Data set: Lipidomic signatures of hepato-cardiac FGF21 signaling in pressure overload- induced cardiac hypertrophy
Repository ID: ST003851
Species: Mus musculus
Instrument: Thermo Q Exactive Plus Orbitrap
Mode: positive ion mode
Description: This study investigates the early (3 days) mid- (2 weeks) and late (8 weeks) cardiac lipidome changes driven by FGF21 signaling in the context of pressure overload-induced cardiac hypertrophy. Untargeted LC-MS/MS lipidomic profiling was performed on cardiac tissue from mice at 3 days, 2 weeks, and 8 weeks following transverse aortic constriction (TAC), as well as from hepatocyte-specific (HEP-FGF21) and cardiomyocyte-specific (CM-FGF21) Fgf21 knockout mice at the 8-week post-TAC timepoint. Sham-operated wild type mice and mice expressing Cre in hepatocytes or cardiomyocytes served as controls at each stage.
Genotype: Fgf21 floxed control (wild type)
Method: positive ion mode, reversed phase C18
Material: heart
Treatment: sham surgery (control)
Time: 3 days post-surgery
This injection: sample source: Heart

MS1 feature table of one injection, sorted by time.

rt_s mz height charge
538 228.1953 1.3e5 -
539 783.6358 1.4e6 1
539 806.6056 1.0e6 1
539 708.5559 3.0e5 -
539 371.3147 1.9e5 -
541 758.5710 1.7e6 1
541 814.5334 1.1e6 -
541 750.5598 9.1e5 1
541 769.5565 4.8e5 -
541 756.5916 4.5e5 -
541 194.0799 3.1e5 -
541 196.2481 2.7e5 -
541 765.5770 2.6e5 -
541 415.2107 1.6e5 -
541 194.0778 1.5e5 -
541 194.2013 1.5e5 -
541 196.2458 1.4e5 -
543 832.5805 6.5e5 1
543 830.5654 4.9e5 -
544 651.4967 7.2e5 -
544 651.4854 7.2e5 1
544 811.3523 3.2e5 -
544 658.5409 2.3e5 -
545 893.6724 2.0e6 1
545 819.6046 1.2e6 -
545 879.6350 5.1e5 -
545 202.7719 3.1e5 -
545 200.6244 2.8e5 -
545 228.2317 1.9e5 -
545 200.6280 1.4e5 -
546 778.5761 1.5e6 1
546 200.3747 1.0e6 -
546 200.4978 6.7e5 -
546 200.3719 6.3e5 -
546 202.7745 5.5e5 -
546 200.4994 4.8e5 -
546 200.5020 4.7e5 -
546 791.8194 3.6e5 -
546 200.4952 3.5e5 -
546 198.2610 3.4e5 -
546 200.6205 2.2e5 -
547 868.6519 1.2e6 1
547 771.6098 6.3e5 -
547 198.2633 6.2e5 -
547 815.5368 5.2e5 -
547 652.4993 4.5e5 -
547 341.3041 2.7e5 -
548 651.5041 1.4e6 -
548 893.6528 4.1e5 -
548 809.8386 3.5e5 -
549 793.2812 4.0e5 -
549 579.5341 2.3e5 -
549 732.5896 2.2e5 -
550 788.5591 3.6e5 -
550 907.6906 2.4e5 -
550 205.8604 2.0e5 -
551 846.6335 4.8e5 1
551 652.5067 4.2e5 -
551 203.5339 3.4e5 -
551 865.6394 2.5e5 -
553 809.6545 7.4e5 -
553 205.8626 2.9e5 -
553 371.3148 2.3e5 -
553 822.5955 2.0e5 -
553 203.6641 1.8e5 -
553 203.6628 1.7e5 -
553 205.9892 1.6e5 -
553 764.5949 1.6e5 -
554 790.5604 1.2e6 1
554 702.5432 9.8e5 1
554 170.0961 8.9e4 -
556 776.5602 1.6e6 1
556 748.7273 3.6e5 1
556 832.5631 2.5e5 1
556 1484.0666 1.5e5 -
556 895.6487 9.7e4 -
556 432.2950 8.2e4 -
558 605.5499 1.9e6 1
558 738.5440 5.4e5 -
558 794.5907 5.3e5 -
558 737.5787 1.5e5 -
558 258.2786 1.0e5 -
558 702.5802 8.8e4 -
559 708.5559 5.6e5 1
559 895.6744 4.7e5 1
559 862.6102 4.1e5 1
559 764.5233 1.7e5 -
559 195.1224 1.5e5 -
559 628.7822 1.4e5 -
559 816.5408 1.2e5 -
559 773.5887 8.3e4 -
559 272.1850 8.2e4 -
560 858.5961 1.6e6 1
560 874.5698 2.0e5 1
560 586.5225 1.4e5 -
561 820.5843 1.0e6 1
561 658.5403 8.7e5 1
561 756.5911 5.4e5 1
561 546.5238 2.5e5 1
561 894.6455 1.1e5 -
561 472.3395 1.0e5 -
562 224.1277 1.2e6 -
562 167.1540 1.1e6 -
562 169.1697 9.3e5 -
562 164.1431 4.6e5 -
562 564.5346 4.6e5 1
562 743.5781 1.0e5 -
562 302.1956 7.4e4 -
563 733.6220 1.7e6 1
563 171.1853 1.0e6 1
563 745.6219 9.1e5 1
563 764.5590 8.5e5 1
563 608.5246 3.5e5 1
563 746.5697 1.9e5 -
563 870.5961 1.3e5 -
563 210.1961 1.3e5 -
563 892.6521 1.3e5 -
563 772.5250 1.0e5 1
563 362.2529 8.4e4 -
563 176.1279 8.3e4 -
563 425.4901 8.1e4 -
563 346.2216 7.4e4 -
564 856.5799 2.0e5 1
564 728.6041 1.1e5 -
564 274.1643 7.5e4 -
564 906.6680 7.5e4 -
565 728.5604 2.7e5 1
565 337.2729 1.0e5 -
565 876.6577 9.8e4 -
565 238.2272 7.7e4 -
566 224.1277 1.1e6 -
566 789.5915 7.7e5 -
566 632.5247 1.1e5 -
566 171.1853 9.0e5 1
566 195.1223 1.5e5 -
566 816.5737 1.1e5 -
566 297.2418 7.6e4 -
567 831.5722 1.5e5 -
567 815.0595 1.3e5 -
568 798.0913 1.3e5 -
569 808.6199 3.0e5 1
569 150.1276 2.0e5 -
569 1208.3570 1.6e5 2
569 180.1380 1.4e5 -
569 226.1198 9.9e4 -
571 780.5552 5.8e5 1
571 196.7738 4.0e5 -
571 577.5188 2.3e5 1
571 856.6840 1.7e5 -
571 196.7712 1.7e5 -
571 785.8704 1.5e5 -
571 728.5494 1.4e5 -
571 786.8697 1.4e5 -
571 721.5481 1.2e5 -
571 831.5722 1.2e5 -
571 355.2832 1.1e5 -
571 688.5257 7.9e4 -
572 840.5866 2.8e5 1
572 787.3158 2.0e5 -
572 786.8443 1.7e5 -
572 831.6411 1.6e5 -
572 1190.8863 1.4e5 -
572 839.6051 9.6e4 -
572 412.7768 8.8e4 -
572 239.1272 8.5e4 -
572 551.3075 8.1e4 -
572 327.2523 7.5e4 -
573 167.1540 1.2e6 -
573 809.6486 3.9e5 -
573 802.5700 2.5e5 1
573 240.2429 1.5e5 -
573 889.5249 1.4e5 -
573 173.2010 1.4e5 -
574 844.6528 1.2e6 -
574 824.5559 5.1e5 1
574 327.0773 4.3e5 -
574 607.3904 3.0e5 -
574 756.5554 2.0e5 -
574 757.5543 2.0e5 -
574 152.0618 1.9e5 -
574 251.0461 1.8e5 -
574 667.5290 1.5e5 -
574 1207.8561 1.4e5 1
574 815.5584 1.4e5 -
574 196.1329 1.2e5 -
574 1449.0441 1.2e5 -
574 153.0696 1.0e5 -
574 192.0642 9.9e4 -
574 487.5062 9.5e4 -
574 180.2741 8.0e4 -
574 352.3049 7.5e4 -
575 778.5548 1.4e6 1
575 1342.9250 1.0e6 1
575 844.6215 2.6e5 1
575 1384.9711 1.8e5 1
575 1201.3792 1.7e5 2
575 740.5208 1.2e5 -
575 168.0566 1.0e5 -
575 242.2585 7.7e4 -
576 721.5064 1.6e6 1
